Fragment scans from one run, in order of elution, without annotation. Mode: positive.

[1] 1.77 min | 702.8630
[90.977 9]|[158.964 15]|[226.951 100]|[294.939 6]|[362.926 19]|[430.914 4]

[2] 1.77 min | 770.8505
[90.977 8]|[158.964 13]|[226.951 100]|[294.939 6]|[362.926 25]|[430.914 10]

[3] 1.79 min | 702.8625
[90.977 6]|[158.964 13]|[226.951 100]|[294.939 7]|[362.926 21]|[430.912 5]

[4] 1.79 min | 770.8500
[81.951 6]|[90.977 6]|[112.122 6]|[158.964 9]|[183.110 6]|[226.951 100]|[294.938 10]|[307.379 7]|[312.260 6]|[362.926 23]|[400.739 6]|[562.679 7]

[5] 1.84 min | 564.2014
[134.032 20]|[250.080 28]|[337.110 100]

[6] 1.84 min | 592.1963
[82.911 5]|[134.033 20]|[250.080 52]|[271.717 4]|[335.331 7]|[335.370 7]|[365.105 100]

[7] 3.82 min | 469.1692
[60.066 5]|[123.043 6]|[126.879 6]|[155.070 22]|[167.071 7]|[178.085 6]|[183.065 52]|[225.075 9]|[232.072 6]|[307.152 80]|[337.323 6]|[390.382 6]|[469.167 100]

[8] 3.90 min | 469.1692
[123.044 3]|[155.069 7]|[181.049 3]|[183.065 19]|[225.074 2]|[232.069 3]|[232.197 2]|[259.077 2]|[307.119 3]|[307.151 24]|[335.156 4]|[335.196 3]|[420.044 2]|[423.992 3]|[469.163 100]

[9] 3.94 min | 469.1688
[123.044 3]|[134.172 2]|[155.069 7]|[181.048 2]|[183.065 21]|[201.036 4]|[203.052 3]|[225.074 4]|[225.909 2]|[232.069 6]|[259.077 5]|[289.139 7]|[307.151 52]|[317.083 4]|[438.153 3]|[439.146 2]|[469.164 100]

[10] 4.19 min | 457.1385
[70.983 31]|[97.914 31]|[158.997 100]|[162.991 32]|[177.007 48]|[205.003 53]|[249.079 85]|[265.024 42]|[267.091 35]|[291.090 95]|[309.100 75]|[335.131 58]|[335.166 76]|[335.225 48]|[411.133 77]|[457.139 62]

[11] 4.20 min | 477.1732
[68.892 4]|[83.982 4]|[156.853 5]|[162.055 11]|[166.087 7]|[167.191 5]|[250.081 29]|[315.135 16]|[431.232 8]|[477.173 100]

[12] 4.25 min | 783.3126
[291.090 47]|[309.101 100]|[323.044 8]|[327.112 8]|[351.111 52]|[369.122 8]|[375.038 5]|[393.049 12]|[411.059 9]|[411.132 43]|[429.080 4]|[429.143 76]|[471.154 9]|[603.172 8]|[783.317 24]

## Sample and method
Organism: Rumex scutatus
Mass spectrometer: Orbitrap Fusion
Sample: material: flower; setting: botanical garden, adult live plants
Title: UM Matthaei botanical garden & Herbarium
